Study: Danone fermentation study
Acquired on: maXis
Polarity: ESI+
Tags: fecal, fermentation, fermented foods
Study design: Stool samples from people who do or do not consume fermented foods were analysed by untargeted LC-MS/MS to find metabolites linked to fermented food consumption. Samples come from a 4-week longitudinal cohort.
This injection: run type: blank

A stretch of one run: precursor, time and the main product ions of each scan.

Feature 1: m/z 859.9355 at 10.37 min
x 859.9454 int 100, x 803.2173 int 97, x 802.8745 int 85, x 803.5563 int 62, x 679.4653 int 41, x 857.6217 int 39
x 803.8776 int 35, x 858.2911 int 35, x 467.8058 int 33, x 496.3293 int 30, x 853.5880 int 27, x 505.3262 int 26
x 409.2656 int 23, x 286.8567 int 23, x 564.3842 int 21, x 641.4410 int 20, x 99.0771 int 20, x 389.2483 int 19
x 438.7895 int 19, x 438.2913 int 18, x 856.5364 int 18, x 857.5451 int 17, x 325.1806 int 16, x 857.9143 int 16
x 675.2086 int 15, x 854.0230 int 15, x 117.0915 int 15, x 749.5090 int 15

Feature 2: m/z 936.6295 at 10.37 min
x 934.6599 int 100, x 934.1756 int 55, x 932.6443 int 41, x 932.1496 int 33, x 803.9066 int 29, x 914.6509 int 29
x 933.1500 int 24, x 429.2769 int 22, x 935.1144 int 22, x 157.1231 int 20, x 803.2256 int 20, x 158.9572 int 19
x 115.0740 int 19, x 894.1283 int 19, x 913.6428 int 19, x 182.1260 int 17, x 272.1471 int 17, x 337.0506 int 17
x 785.4833 int 17, x 914.0966 int 16, x 933.7111 int 16, x 87.0421 int 15, x 396.9526 int 15, x 583.8979 int 15
x 786.4620 int 15, x 796.8546 int 15, x 861.5952 int 15, x 337.0952 int 15

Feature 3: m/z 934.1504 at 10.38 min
x 930.6183 int 100, x 931.1080 int 80, x 931.6323 int 58, x 932.1344 int 53, x 932.6482 int 43, x 99.0780 int 27
x 934.1577 int 27, x 158.9673 int 22, x 902.1079 int 20, x 907.6129 int 20, x 885.1266 int 18, x 901.5951 int 16
x 908.1278 int 16, x 922.9723 int 15, x 803.5254 int 13, x 184.8923 int 12, x 191.1384 int 12, x 545.3854 int 12
x 931.7222 int 12, x 843.6727 int 12, x 851.0074 int 12, x 914.6077 int 12, x 414.8826 int 11, x 931.3528 int 11
x 559.5132 int 11, x 764.9039 int 11, x 793.0280 int 11, x 881.2701 int 11

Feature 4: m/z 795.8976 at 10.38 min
x 793.4880 int 100, x 117.0905 int 43, x 496.3242 int 34, x 621.4150 int 32, x 438.2857 int 25, x 525.3466 int 24
x 554.8727 int 24, x 612.4025 int 22, x 186.1220 int 22, x 737.5041 int 22, x 554.3734 int 21, x 101.0978 int 20
x 115.0764 int 20, x 467.3171 int 20, x 438.7882 int 20, x 99.0813 int 19, x 81.0321 int 17, x 267.1735 int 17
x 447.2886 int 17, x 325.2151 int 17, x 380.2503 int 16, x 364.2518 int 16, x 302.2140 int 15, x 337.1032 int 15
x 622.4267 int 15, x 87.0443 int 15, x 583.3987 int 15, x 157.1218 int 14

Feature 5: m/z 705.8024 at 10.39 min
x 365.1354 int 100, x 705.7999 int 97, x 366.1418 int 22, x 704.1534 int 16, x 702.4897 int 13, x 703.8296 int 12
x 287.1874 int 10, x 87.0445 int 9, x 81.0303 int 7, x 158.9633 int 7, x 117.0880 int 6, x 305.8823 int 6
x 267.1789 int 5, x 200.1241 int 5, x 429.2790 int 5, x 686.8076 int 5, x 703.4785 int 5, x 244.1704 int 4
x 661.5201 int 4, x 233.1761 int 4, x 359.1718 int 4, x 637.9807 int 4, x 367.1403 int 4

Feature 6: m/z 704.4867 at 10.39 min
x 365.1369 int 100, x 366.1470 int 17, x 702.4940 int 15, x 233.1687 int 12, x 81.0307 int 11, x 200.1235 int 10
x 87.0425 int 9, x 702.0021 int 9, x 690.4649 int 8, x 588.3743 int 8, x 287.6946 int 7, x 117.0947 int 7
x 298.9710 int 7, x 697.4448 int 7, x 77.9249 int 7, x 337.1030 int 7, x 302.2078 int 7, x 251.9491 int 6
x 475.2937 int 6, x 267.1873 int 6, x 365.8933 int 6, x 186.1250 int 6, x 244.1622 int 6, x 296.1906 int 6

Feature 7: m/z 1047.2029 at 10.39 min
x 1047.2061 int 100, x 1045.2454 int 23, x 1044.7396 int 17, x 1044.2258 int 14, x 1023.6979 int 12, x 959.6536 int 11
x 203.1294 int 8, x 397.0441 int 8, x 383.2723 int 7, x 337.1331 int 6, x 1024.1855 int 6, x 87.0454 int 6
x 365.8365 int 6, x 337.1073 int 6, x 842.2694 int 6, x 952.8447 int 6, x 1017.6937 int 6, x 900.2981 int 5
x 971.9099 int 5, x 416.0677 int 5, x 902.6157 int 5, x 1024.2361 int 5, x 728.4985 int 4, x 1024.6858 int 4
x 115.0761 int 4, x 427.2671 int 4, x 457.1778 int 4, x 1018.6923 int 4

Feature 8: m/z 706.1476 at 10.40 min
x 706.1446 int 100, x 365.1366 int 73, x 704.4839 int 25, x 704.1499 int 24, x 703.8233 int 24, x 87.0441 int 17
x 366.1472 int 15, x 337.1054 int 13, x 200.1198 int 10, x 315.2036 int 8, x 702.4977 int 8, x 81.0313 int 6
x 687.1426 int 5, x 687.8250 int 4, x 203.1233 int 4, x 295.8610 int 4, x 273.1718 int 4, x 145.0822 int 4
x 686.7974 int 4, x 703.5595 int 4, x 158.9661 int 4, x 686.4613 int 4, x 417.2489 int 4, x 215.1469 int 3
x 233.1772 int 3

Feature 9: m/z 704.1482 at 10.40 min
x 365.1367 int 100, x 87.0440 int 29, x 481.3075 int 12, x 702.4874 int 12, x 117.0924 int 12, x 101.0973 int 11
x 702.1506 int 11, x 241.1121 int 10, x 366.1442 int 8, x 701.4694 int 8, x 699.1563 int 7, x 215.1486 int 7
x 325.2152 int 7, x 287.1806 int 7, x 669.4371 int 7, x 702.4263 int 7, x 203.1354 int 6, x 197.1192 int 6
x 701.3939 int 6, x 365.2141 int 6, x 362.9204 int 6, x 702.5328 int 5

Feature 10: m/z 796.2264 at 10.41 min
x 793.4937 int 100, x 794.4943 int 36, x 525.3562 int 33, x 117.0904 int 33, x 612.4160 int 31, x 305.8717 int 27
x 737.5009 int 26, x 554.3683 int 26, x 496.3276 int 23, x 175.1325 int 22, x 563.3747 int 21, x 496.8341 int 20
x 467.3192 int 20, x 389.2461 int 17, x 525.8508 int 15, x 247.8313 int 15, x 233.1730 int 14, x 342.2201 int 14
x 641.4299 int 14, x 371.2419 int 13, x 248.1662 int 13, x 747.4892 int 13, x 421.9611 int 13, x 447.2945 int 13
x 583.8898 int 13, x 81.0351 int 13, x 621.4080 int 13, x 363.9203 int 12

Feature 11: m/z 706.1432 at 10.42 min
x 706.1440 int 100, x 365.1343 int 76, x 87.0433 int 27, x 704.4827 int 23, x 704.1475 int 18, x 366.1366 int 12
x 703.8213 int 11, x 703.5266 int 7, x 337.1086 int 7, x 186.1257 int 7, x 371.2469 int 6, x 287.1798 int 6
x 175.1373 int 6, x 81.0325 int 5, x 291.2267 int 5, x 233.1797 int 5, x 533.3330 int 4, x 203.1307 int 4
x 686.4662 int 4, x 662.4576 int 4, x 82.0356 int 4, x 157.1264 int 4, x 690.1569 int 4

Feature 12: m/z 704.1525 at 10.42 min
x 365.1374 int 100, x 87.0439 int 80, x 704.1488 int 49, x 117.0926 int 31, x 287.1857 int 24, x 81.0330 int 18
x 366.1380 int 18, x 215.1491 int 17, x 273.1847 int 16, x 313.1938 int 16, x 244.1661 int 15, x 429.2881 int 14
x 702.4855 int 14, x 175.1294 int 13, x 267.1705 int 13, x 700.4673 int 13, x 701.4193 int 12, x 203.1258 int 11
x 248.1653 int 11, x 226.9646 int 10, x 648.6154 int 10, x 371.2429 int 10, x 568.8911 int 10, x 662.6149 int 10
x 701.9962 int 9

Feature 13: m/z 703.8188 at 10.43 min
x 365.1382 int 100, x 703.8143 int 62, x 87.0447 int 44, x 287.1859 int 24, x 175.1317 int 22, x 700.4766 int 21
x 200.1212 int 19, x 117.0907 int 16, x 325.2231 int 15, x 157.0966 int 13, x 331.2298 int 13, x 366.1537 int 13
x 701.4199 int 12, x 691.4797 int 12, x 215.1444 int 11, x 699.9803 int 11

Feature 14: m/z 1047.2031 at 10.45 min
x 1047.2057 int 100, x 1044.7241 int 20, x 1044.2240 int 18, x 1045.2372 int 17, x 87.0430 int 11, x 1024.2180 int 5
x 860.9702 int 3, x 417.2416 int 3, x 960.6525 int 3, x 1023.7113 int 3, x 319.2173 int 3, x 559.5163 int 3
x 1024.7072 int 3, x 359.1975 int 3, x 765.4985 int 3, x 1017.6906 int 3, x 763.4885 int 2, x 589.3621 int 2
x 271.2683 int 2, x 337.0988 int 2, x 186.1299 int 2, x 1031.3992 int 2, x 1042.7146 int 2, x 117.0880 int 2
x 729.1393 int 2, x 763.8113 int 2, x 1018.3658 int 2, x 619.4229 int 2

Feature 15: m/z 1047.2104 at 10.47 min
x 1047.2094 int 100, x 1044.7292 int 18, x 1045.2295 int 12, x 1044.2235 int 12, x 87.0445 int 11, x 1024.1996 int 8
x 1024.6926 int 5, x 559.5226 int 4, x 1023.6973 int 4, x 1025.2140 int 3, x 516.3238 int 3, x 994.6686 int 2
x 936.6606 int 2, x 417.2496 int 2, x 573.3861 int 2, x 88.0492 int 2, x 81.0319 int 2, x 261.1601 int 2
x 1018.6709 int 2, x 1045.1455 int 2, x 255.1517 int 2, x 546.3870 int 2, x 356.2148 int 2, x 399.2373 int 2
x 997.2096 int 2, x 1045.6592 int 1, x 669.4120 int 1, x 1025.0753 int 1

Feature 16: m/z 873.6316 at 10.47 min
x 559.5187 int 100, x 560.5201 int 40, x 561.5225 int 10, x 870.0984 int 8, x 87.0445 int 6, x 871.6047 int 4
x 203.1277 int 3, x 337.1045 int 3, x 869.6028 int 3, x 871.1523 int 3, x 872.1100 int 3, x 335.1803 int 3
x 870.6102 int 3, x 870.7523 int 3, x 117.0939 int 3, x 822.9070 int 3, x 560.4511 int 2, x 243.1011 int 2
x 338.1118 int 2, x 90.9780 int 2, x 872.0234 int 2, x 587.5549 int 2, x 668.4428 int 2, x 373.2390 int 2
x 452.6522 int 2, x 864.6160 int 2, x 279.2057 int 2, x 301.1571 int 2

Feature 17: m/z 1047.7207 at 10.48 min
x 1047.7166 int 100, x 1045.2341 int 24, x 1044.2280 int 21, x 1044.7271 int 20, x 1045.7363 int 15, x 87.0415 int 12
x 1023.6904 int 8, x 1024.1943 int 7, x 371.2400 int 4, x 226.9570 int 4, x 1044.5925 int 3, x 1046.0272 int 3
x 117.0882 int 3, x 1024.7177 int 3, x 261.1726 int 3, x 706.5045 int 2, x 1045.6134 int 2, x 636.9443 int 2
x 984.6318 int 2, x 1042.0773 int 2, x 1028.0253 int 2, x 1032.6691 int 2, x 1019.4674 int 2, x 81.0311 int 2
x 342.1992 int 2, x 861.9571 int 2, x 1018.1675 int 2, x 559.5072 int 2

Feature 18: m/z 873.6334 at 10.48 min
x 559.5195 int 100, x 560.5225 int 43, x 870.6039 int 14, x 870.0946 int 8, x 561.5219 int 7, x 337.1075 int 6
x 871.6290 int 5, x 713.4590 int 4, x 850.0681 int 4, x 803.5413 int 4, x 821.8824 int 3, x 790.6194 int 3
x 864.5978 int 3, x 590.4030 int 3, x 333.9011 int 3, x 234.0398 int 3, x 399.2429 int 3, x 437.7901 int 3
x 507.8350 int 3, x 795.5609 int 3, x 859.5756 int 3, x 445.0939 int 3, x 561.3807 int 3, x 448.3057 int 3
x 812.5372 int 3, x 870.9183 int 3, x 871.9547 int 3, x 157.1232 int 2

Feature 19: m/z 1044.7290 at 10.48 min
x 1044.7339 int 100, x 87.0435 int 68, x 1023.6933 int 24, x 1041.7458 int 22, x 1024.2144 int 22, x 261.1718 int 21
x 961.1511 int 18, x 758.0634 int 16, x 1024.6401 int 16, x 995.1904 int 14, x 203.1308 int 14, x 512.8404 int 13
x 498.2946 int 12, x 927.2193 int 12, x 1042.2502 int 12, x 508.8866 int 11, x 186.1285 int 10, x 267.0064 int 10
x 591.3686 int 10, x 88.0473 int 10, x 903.0245 int 10, x 966.8644 int 10, x 1024.7313 int 10, x 941.5737 int 10
x 1037.2498 int 10, x 1041.0955 int 10, x 1042.4569 int 10, x 1042.7704 int 10

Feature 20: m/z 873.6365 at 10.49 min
x 559.5192 int 100, x 560.5245 int 16, x 870.6056 int 10, x 337.1057 int 9, x 871.1069 int 6, x 871.6226 int 5
x 560.4610 int 5, x 821.5696 int 4, x 870.2581 int 4, x 177.1211 int 4, x 870.1271 int 3, x 821.9023 int 3
x 843.5408 int 3, x 871.3456 int 3, x 247.1747 int 3, x 669.9662 int 3, x 803.8976 int 3, x 850.5904 int 3
x 822.2180 int 3, x 870.5362 int 3, x 811.2499 int 3, x 438.2870 int 3, x 561.5212 int 3, x 791.5437 int 3
x 475.2924 int 3, x 707.4802 int 3, x 850.0880 int 3, x 175.1331 int 2

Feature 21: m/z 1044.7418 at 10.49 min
x 1044.7286 int 100, x 87.0448 int 60, x 1024.1970 int 39, x 1024.7067 int 31, x 175.1375 int 25, x 1023.7140 int 20
x 1042.7589 int 18, x 399.2449 int 17, x 139.0722 int 17, x 200.1252 int 16, x 99.0799 int 15, x 1042.2637 int 15
x 803.2293 int 13, x 823.5919 int 12, x 1042.2090 int 12, x 429.2827 int 11, x 1041.7335 int 11, x 559.3558 int 10
x 261.1712 int 10, x 1025.1884 int 9, x 319.2166 int 8, x 966.6813 int 8, x 996.6773 int 8, x 1032.4226 int 8
x 803.5898 int 8, x 117.0924 int 8, x 203.1110 int 8, x 1040.7109 int 8

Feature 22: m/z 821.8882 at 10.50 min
x 821.8853 int 100, x 820.2288 int 39, x 803.2279 int 33, x 802.8850 int 23, x 803.5655 int 17, x 559.5245 int 14
x 818.5724 int 13, x 819.6758 int 11, x 337.1024 int 11, x 819.2645 int 10, x 229.1486 int 10, x 792.5333 int 9
x 787.0124 int 9, x 818.2513 int 9, x 803.4136 int 8, x 587.3309 int 8, x 818.8911 int 8, x 157.1039 int 7
x 785.5124 int 7, x 685.4382 int 7, x 560.5228 int 7, x 553.3672 int 7, x 803.5048 int 7, x 803.9020 int 7
x 285.8615 int 6, x 686.4532 int 6, x 778.4741 int 6, x 157.1212 int 6

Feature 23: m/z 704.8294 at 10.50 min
x 365.1392 int 100, x 704.8264 int 51, x 87.0443 int 47, x 117.0897 int 35, x 366.1398 int 29, x 200.1213 int 22
x 203.1262 int 15, x 215.1407 int 13, x 247.8248 int 13, x 229.1473 int 12, x 261.1706 int 12, x 81.0329 int 12
x 316.2021 int 12, x 365.0876 int 11, x 273.1904 int 10, x 701.6298 int 9, x 702.4902 int 9, x 703.0167 int 9
x 699.1541 int 9

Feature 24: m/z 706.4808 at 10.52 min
x 706.4836 int 100, x 365.1348 int 25, x 704.1530 int 16, x 704.4897 int 15, x 87.0437 int 11, x 703.8198 int 8
x 704.9733 int 6, x 366.1395 int 6, x 215.1467 int 6, x 175.1317 int 5, x 117.0909 int 5, x 704.8274 int 5
x 267.1795 int 4, x 244.1637 int 4, x 337.1039 int 4, x 81.0313 int 3, x 226.9502 int 3, x 345.2278 int 3
x 698.8312 int 3, x 99.0828 int 2, x 233.1772 int 2, x 273.1895 int 2, x 313.2104 int 2, x 302.2077 int 2
x 305.8745 int 2, x 545.3627 int 2, x 704.5588 int 2, x 704.6298 int 2

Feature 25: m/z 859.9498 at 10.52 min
x 859.9517 int 100, x 803.5557 int 60, x 803.2244 int 55, x 803.8912 int 50, x 175.1360 int 50, x 857.9630 int 39
x 802.8864 int 36, x 559.5274 int 33, x 737.5023 int 32, x 853.5904 int 32, x 87.0449 int 29, x 438.2920 int 23
x 796.5462 int 23, x 858.2819 int 23, x 331.2060 int 22, x 621.4191 int 21, x 857.6402 int 21, x 496.3225 int 21
x 679.4680 int 21, x 429.2814 int 19, x 421.9492 int 19, x 856.6086 int 19, x 364.2528 int 18, x 854.6151 int 18
x 389.2539 int 17, x 777.5406 int 17, x 381.2572 int 17, x 186.1257 int 17

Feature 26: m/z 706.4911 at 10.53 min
x 706.4823 int 100, x 365.1359 int 35, x 704.1514 int 15, x 704.4968 int 13, x 704.8289 int 12, x 117.0912 int 9
x 703.8121 int 7, x 87.0450 int 6, x 366.1375 int 5, x 81.0305 int 5, x 244.1647 int 5, x 175.1347 int 5
x 200.1260 int 4, x 267.1804 int 4, x 226.9536 int 3, x 234.1785 int 3, x 186.1222 int 3, x 302.7072 int 3
x 248.1643 int 3, x 286.8594 int 3, x 704.9588 int 3, x 699.1721 int 3, x 229.1431 int 3, x 373.2578 int 2
x 99.0789 int 2, x 365.1795 int 2

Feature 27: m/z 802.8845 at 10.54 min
x 802.8907 int 100, x 801.2305 int 14, x 525.3514 int 5, x 795.5463 int 5, x 467.3125 int 4, x 389.2518 int 4
x 554.3766 int 3, x 679.4634 int 3, x 800.8837 int 3, x 99.0802 int 3, x 505.3351 int 3, x 117.0915 int 3
x 737.5095 int 3, x 612.4097 int 3, x 409.7678 int 3, x 409.2755 int 2, x 402.9410 int 2, x 438.2863 int 2
x 273.1871 int 2, x 800.5793 int 2, x 554.8757 int 2, x 583.4039 int 2, x 612.9240 int 2, x 583.8965 int 2
x 670.9554 int 2, x 800.2560 int 2, x 801.0479 int 2, x 799.5165 int 2

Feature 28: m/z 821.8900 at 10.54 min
x 821.8864 int 100, x 820.2340 int 42, x 803.2246 int 41, x 802.8794 int 33, x 87.0438 int 27, x 819.9020 int 22
x 803.5590 int 18, x 818.5763 int 11, x 803.9030 int 11, x 818.9142 int 7, x 818.2491 int 7, x 819.5768 int 7
x 804.2394 int 7, x 757.0001 int 7, x 619.4060 int 6, x 768.1908 int 6, x 786.5818 int 6, x 820.0928 int 6
x 184.8923 int 6, x 285.8538 int 6, x 247.1590 int 6, x 800.5273 int 5, x 807.8812 int 5, x 819.2700 int 5
x 820.0178 int 5, x 785.5082 int 5, x 802.2250 int 5, x 472.8084 int 4

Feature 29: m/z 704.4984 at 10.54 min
x 365.1368 int 100, x 186.1255 int 27, x 366.1361 int 24, x 81.0303 int 24, x 702.4978 int 23, x 87.0432 int 21
x 229.1410 int 17, x 215.1445 int 16, x 117.0934 int 14, x 702.1583 int 14, x 669.4400 int 14, x 563.3820 int 12
x 702.6118 int 11, x 175.1332 int 10, x 679.4662 int 9, x 244.1662 int 9, x 273.1887 int 9, x 701.4230 int 9

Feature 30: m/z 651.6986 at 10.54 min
x 337.1057 int 100, x 651.6976 int 20, x 338.1090 int 13, x 648.1161 int 7, x 648.4418 int 7, x 649.4493 int 4
x 649.4204 int 4, x 454.9723 int 2

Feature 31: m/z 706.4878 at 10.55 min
x 706.4858 int 100, x 365.1365 int 26, x 704.4952 int 14, x 703.8138 int 10, x 704.1500 int 10, x 87.0441 int 9
x 704.9807 int 7, x 366.1449 int 7, x 81.0313 int 6, x 117.0892 int 6, x 186.1257 int 5, x 267.1773 int 5
x 175.1275 int 5, x 215.1435 int 5, x 244.1661 int 5, x 203.1277 int 4, x 704.8372 int 4, x 331.2237 int 4
x 337.1043 int 3, x 233.1744 int 3, x 325.2191 int 3, x 273.1747 int 3, x 287.1898 int 3, x 367.1438 int 3
x 704.2198 int 3, x 649.4143 int 3, x 621.4230 int 3, x 389.2572 int 3

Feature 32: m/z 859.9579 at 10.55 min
x 859.9534 int 100, x 802.8921 int 78, x 803.5565 int 60, x 853.5861 int 52, x 803.2193 int 49, x 854.5880 int 40
x 737.5031 int 33, x 583.3967 int 31, x 670.4539 int 30, x 409.2686 int 30, x 467.3033 int 29, x 857.6289 int 26
x 583.8842 int 26, x 612.4172 int 23, x 856.9536 int 22, x 857.9681 int 20, x 854.2847 int 19, x 496.8243 int 19
x 305.8738 int 18, x 641.4425 int 18, x 858.2833 int 17, x 679.4742 int 17, x 525.8519 int 16, x 853.9247 int 16
x 244.1665 int 16, x 233.1740 int 16, x 857.9230 int 16, x 505.3398 int 15

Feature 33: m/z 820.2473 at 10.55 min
x 820.2425 int 100, x 816.5571 int 90, x 87.0445 int 70, x 816.0674 int 57, x 818.5922 int 55, x 803.5582 int 35
x 803.2112 int 34, x 337.1143 int 30, x 313.2063 int 27, x 802.9098 int 26, x 817.0659 int 26, x 817.2189 int 24
x 125.9267 int 24, x 817.8681 int 23, x 699.9918 int 22, x 178.1393 int 21, x 706.4964 int 21, x 226.9473 int 20
x 258.1666 int 20, x 252.8814 int 19, x 785.5464 int 19, x 818.2178 int 19, x 385.0602 int 19, x 743.5019 int 18
x 311.7130 int 18, x 816.6943 int 18, x 738.5069 int 17, x 783.0355 int 17

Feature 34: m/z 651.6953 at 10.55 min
x 337.1052 int 100, x 338.1111 int 21, x 651.7026 int 21, x 648.4448 int 6, x 339.1109 int 6, x 649.4460 int 5
x 248.1691 int 3, x 438.2875 int 3, x 496.3382 int 3, x 648.7855 int 3, x 389.2484 int 3, x 467.3112 int 2
x 648.3998 int 2, x 648.0861 int 2

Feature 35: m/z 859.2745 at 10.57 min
x 859.2819 int 100, x 803.2272 int 47, x 803.5609 int 47, x 853.5994 int 32, x 737.5041 int 31, x 554.3672 int 30
x 853.9378 int 29, x 661.9638 int 28, x 117.0902 int 27, x 157.1220 int 27, x 525.3547 int 21, x 325.8885 int 21
x 447.3015 int 21, x 679.4503 int 20, x 802.8176 int 19, x 525.8520 int 19, x 81.0732 int 19, x 305.8737 int 19
x 641.4388 int 19, x 854.5989 int 17, x 559.5288 int 17, x 795.5356 int 17, x 802.8938 int 16, x 505.3423 int 16
x 803.8713 int 16, x 363.9129 int 15, x 496.3611 int 15, x 798.5489 int 15

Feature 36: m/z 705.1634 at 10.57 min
x 365.1367 int 100, x 87.0445 int 34, x 186.1229 int 23, x 337.1062 int 21, x 215.1464 int 21, x 117.0928 int 17
x 705.1739 int 16, x 175.1312 int 16, x 286.8577 int 16, x 229.1421 int 15, x 258.1644 int 14, x 226.9522 int 14
x 371.2388 int 14, x 247.8252 int 14, x 702.8407 int 11, x 81.0294 int 10, x 244.1656 int 10, x 366.1329 int 10
x 690.4545 int 10, x 701.9830 int 10, x 99.0828 int 9, x 429.2796 int 9, x 701.4760 int 9, x 669.2834 int 9
x 455.8415 int 8, x 200.1270 int 8, x 666.5026 int 8

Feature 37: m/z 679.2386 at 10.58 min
x 365.1357 int 100, x 337.1040 int 53, x 677.4142 int 31, x 366.1377 int 25, x 338.1129 int 8, x 677.4702 int 7
x 495.2602 int 7, x 551.3331 int 5, x 675.4385 int 4, x 663.4568 int 4, x 631.4022 int 4, x 676.4537 int 4
x 226.9479 int 3, x 207.9808 int 3, x 364.9806 int 3, x 607.3930 int 3, x 271.9908 int 3, x 365.0296 int 2
x 496.2699 int 2, x 298.8991 int 2, x 641.9391 int 2, x 675.9590 int 2, x 331.2330 int 2, x 367.1275 int 2

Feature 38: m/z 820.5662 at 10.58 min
x 820.5671 int 100, x 802.8971 int 34, x 87.0448 int 30, x 818.5800 int 29, x 816.5591 int 23, x 806.5392 int 23
x 818.2578 int 22, x 804.2345 int 20, x 817.0760 int 20, x 817.5679 int 20, x 816.9169 int 17, x 803.2261 int 16
x 798.2349 int 16, x 315.8805 int 15, x 818.9233 int 15, x 423.2588 int 15, x 287.1850 int 15, x 539.8781 int 14
x 803.5587 int 14, x 817.1932 int 13, x 786.0217 int 12, x 792.6569 int 12, x 365.1359 int 12, x 803.9084 int 12
x 793.0156 int 12, x 277.1725 int 11, x 641.4345 int 11, x 806.8773 int 11

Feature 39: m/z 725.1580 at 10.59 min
x 685.4386 int 100, x 725.1573 int 51, x 686.4374 int 46, x 706.1528 int 17, x 706.4882 int 17, x 87.0437 int 14
x 721.4935 int 14, x 723.1631 int 11, x 723.4947 int 11, x 686.3615 int 9, x 687.4628 int 9, x 704.4748 int 9
x 720.4459 int 8, x 337.1105 int 7, x 195.0987 int 7, x 229.1429 int 7, x 722.5193 int 7, x 307.7102 int 7
x 499.0956 int 7, x 705.7944 int 6, x 673.9840 int 6, x 233.1786 int 6, x 319.2023 int 5, x 410.0236 int 5
x 582.8699 int 5, x 663.4501 int 5, x 117.0928 int 5, x 266.8365 int 5

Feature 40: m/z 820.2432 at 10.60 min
x 802.8946 int 100, x 816.0586 int 97, x 816.5741 int 82, x 818.5645 int 74, x 803.2156 int 49, x 554.3661 int 30
x 786.5400 int 30, x 816.4957 int 30, x 743.0095 int 29, x 818.2313 int 29, x 817.2172 int 29, x 445.2847 int 28
x 685.4371 int 27, x 806.8747 int 26, x 729.2151 int 25, x 787.0454 int 25, x 319.2120 int 24, x 365.1351 int 24
x 779.0121 int 24, x 815.4870 int 24, x 537.5532 int 23, x 817.5038 int 23, x 745.0137 int 21, x 359.3441 int 21
x 267.1770 int 20, x 575.4047 int 20, x 708.3775 int 20, x 803.9067 int 20

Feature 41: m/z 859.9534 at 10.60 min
x 859.9577 int 100, x 803.2213 int 68, x 802.8929 int 63, x 803.5468 int 50, x 117.0930 int 36, x 496.3302 int 36
x 554.3702 int 35, x 853.6020 int 34, x 447.2867 int 34, x 612.4220 int 34, x 795.5582 int 33, x 803.8883 int 32
x 505.3365 int 31, x 641.4406 int 28, x 496.8275 int 28, x 857.5929 int 27, x 233.1698 int 27, x 312.2037 int 25
x 835.5718 int 23, x 670.4660 int 23, x 467.3085 int 22, x 699.9807 int 22, x 563.3793 int 22, x 99.0803 int 21
x 854.6050 int 21, x 738.5418 int 20, x 737.5026 int 20, x 101.0960 int 19

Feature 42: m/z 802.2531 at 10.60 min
x 438.2892 int 100, x 117.0909 int 88, x 447.3008 int 87, x 737.5076 int 84, x 679.4583 int 81, x 389.2486 int 74
x 409.2658 int 74, x 157.1241 int 73, x 612.4130 int 72, x 505.3322 int 72, x 467.3094 int 71, x 795.5568 int 69
x 795.5235 int 61, x 800.5797 int 60, x 467.8102 int 58, x 525.3516 int 58, x 244.1676 int 56, x 799.9160 int 55
x 496.3318 int 51, x 99.0797 int 50, x 306.2093 int 50, x 554.3694 int 50, x 800.2559 int 50, x 796.5542 int 48
x 325.2155 int 47, x 719.4958 int 47

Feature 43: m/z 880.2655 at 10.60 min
x 880.2606 int 100, x 861.6115 int 50, x 878.5969 int 49, x 861.2740 int 45, x 878.2891 int 44, x 217.1035 int 42
x 877.9421 int 26, x 117.0895 int 24, x 821.5613 int 19, x 802.8913 int 18, x 876.9584 int 17, x 877.6393 int 16
x 803.2349 int 15, x 822.5590 int 15, x 821.8497 int 14, x 822.2157 int 14, x 229.1470 int 14, x 821.8890 int 14
x 861.9449 int 14, x 90.9779 int 14, x 761.6886 int 13, x 860.9359 int 13, x 353.2428 int 11, x 842.3546 int 11
x 844.0790 int 11, x 856.0872 int 11, x 859.8462 int 11, x 876.7070 int 11

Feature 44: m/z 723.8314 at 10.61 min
x 685.4400 int 100, x 686.4387 int 28, x 720.4576 int 19, x 87.0420 int 16, x 257.1665 int 13, x 258.1682 int 12
x 200.1215 int 10, x 337.1036 int 9, x 721.5018 int 9, x 721.5875 int 9, x 117.0908 int 9, x 704.9773 int 8
x 720.6732 int 8, x 417.2510 int 8, x 287.1855 int 8, x 365.1322 int 8, x 175.1320 int 8, x 288.2000 int 8
x 705.8041 int 8, x 279.1868 int 7, x 709.4779 int 7, x 81.0303 int 7, x 409.2729 int 7, x 705.4800 int 7
x 243.1555 int 7

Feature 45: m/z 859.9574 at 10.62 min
x 859.9511 int 100, x 803.5517 int 61, x 802.8845 int 52, x 496.3364 int 44, x 641.4435 int 40, x 583.4000 int 39
x 215.1455 int 39, x 857.5856 int 39, x 853.5917 int 38, x 117.0886 int 38, x 525.3604 int 38, x 101.0956 int 37
x 447.3000 int 36, x 612.9179 int 32, x 803.2192 int 32, x 857.9554 int 32, x 505.3478 int 31, x 804.2310 int 31
x 858.2956 int 30, x 438.2809 int 27, x 273.1848 int 26, x 467.3118 int 24, x 612.4088 int 21, x 679.4822 int 21
x 795.5392 int 20, x 857.6362 int 20, x 803.8990 int 19, x 802.2068 int 19

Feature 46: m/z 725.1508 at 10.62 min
x 725.1501 int 100, x 685.4359 int 72, x 686.4413 int 28, x 723.5022 int 27, x 723.1628 int 20, x 706.4749 int 14
x 87.0470 int 11, x 721.4892 int 9, x 337.1024 int 7, x 229.1439 int 7, x 200.1229 int 6, x 707.1659 int 6
x 117.0981 int 5, x 722.5144 int 5, x 305.8728 int 5, x 723.5754 int 5, x 203.1264 int 4, x 687.4315 int 4
x 437.1983 int 4, x 510.3342 int 4, x 157.1179 int 4, x 721.8480 int 4, x 161.0288 int 4, x 707.4935 int 4

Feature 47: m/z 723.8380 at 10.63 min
x 685.4345 int 100, x 686.4366 int 27, x 87.0444 int 24, x 706.1422 int 15, x 705.4743 int 13, x 723.8400 int 12
x 336.9871 int 11, x 720.2383 int 11, x 685.1589 int 10, x 720.8063 int 9, x 612.4058 int 9, x 185.1138 int 8
x 315.1999 int 8, x 99.0799 int 8, x 226.9500 int 8, x 117.0881 int 8, x 721.5025 int 8, x 200.9547 int 7
x 669.9497 int 7, x 272.1848 int 7

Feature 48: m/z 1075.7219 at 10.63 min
x 1075.7311 int 100, x 1073.7493 int 40, x 1073.2565 int 39, x 1053.2296 int 20, x 87.0465 int 17, x 763.4975 int 11
x 493.0092 int 10, x 692.3109 int 10, x 849.0574 int 10, x 1067.6724 int 10, x 419.0048 int 9, x 909.5857 int 9
x 1047.7314 int 9, x 1026.3074 int 8, x 927.9648 int 8, x 971.6676 int 8, x 1052.7443 int 8, x 190.9398 int 8
x 794.5427 int 8, x 538.3476 int 7, x 802.8907 int 7, x 1039.7783 int 7, x 90.9785 int 7, x 226.9296 int 7
x 778.4362 int 7, x 990.1447 int 7, x 667.1273 int 7, x 803.2104 int 7

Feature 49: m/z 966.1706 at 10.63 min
x 966.1612 int 100, x 964.1772 int 38, x 961.6417 int 37, x 963.1677 int 29, x 87.0440 int 23, x 99.0803 int 21
x 337.1034 int 17, x 881.2867 int 16, x 803.8912 int 15, x 963.6875 int 15, x 945.4934 int 15, x 255.0460 int 14
x 545.8749 int 14, x 847.8587 int 13, x 763.0571 int 12, x 802.8909 int 12, x 879.6024 int 12, x 269.0810 int 11
x 307.2325 int 11, x 914.1525 int 11, x 963.6158 int 11, x 146.9079 int 10, x 930.6152 int 10, x 942.7205 int 10
x 101.0953 int 10, x 860.9279 int 10, x 875.6433 int 10, x 878.5988 int 10

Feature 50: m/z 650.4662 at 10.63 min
x 337.1055 int 100, x 647.4374 int 17, x 338.1086 int 11, x 648.4377 int 9, x 117.0887 int 3, x 233.1807 int 3
x 336.7257 int 3, x 337.0225 int 3, x 646.9290 int 3, x 409.2589 int 2, x 101.0935 int 2, x 612.9060 int 2

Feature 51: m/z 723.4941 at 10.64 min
x 685.4351 int 100, x 686.4417 int 41, x 87.0440 int 39, x 723.4933 int 38, x 229.1465 int 31, x 721.4648 int 23
x 721.5110 int 17, x 287.1912 int 12, x 559.9037 int 12, x 337.0968 int 12, x 721.8453 int 11, x 720.4758 int 10
x 692.5180 int 10, x 244.1621 int 9, x 448.9775 int 9, x 81.0327 int 9, x 417.2523 int 8, x 203.1293 int 8
x 439.2068 int 8, x 704.9507 int 8, x 258.1628 int 7, x 365.1350 int 7, x 559.5123 int 7, x 653.7113 int 7
x 157.1068 int 7, x 720.6126 int 7
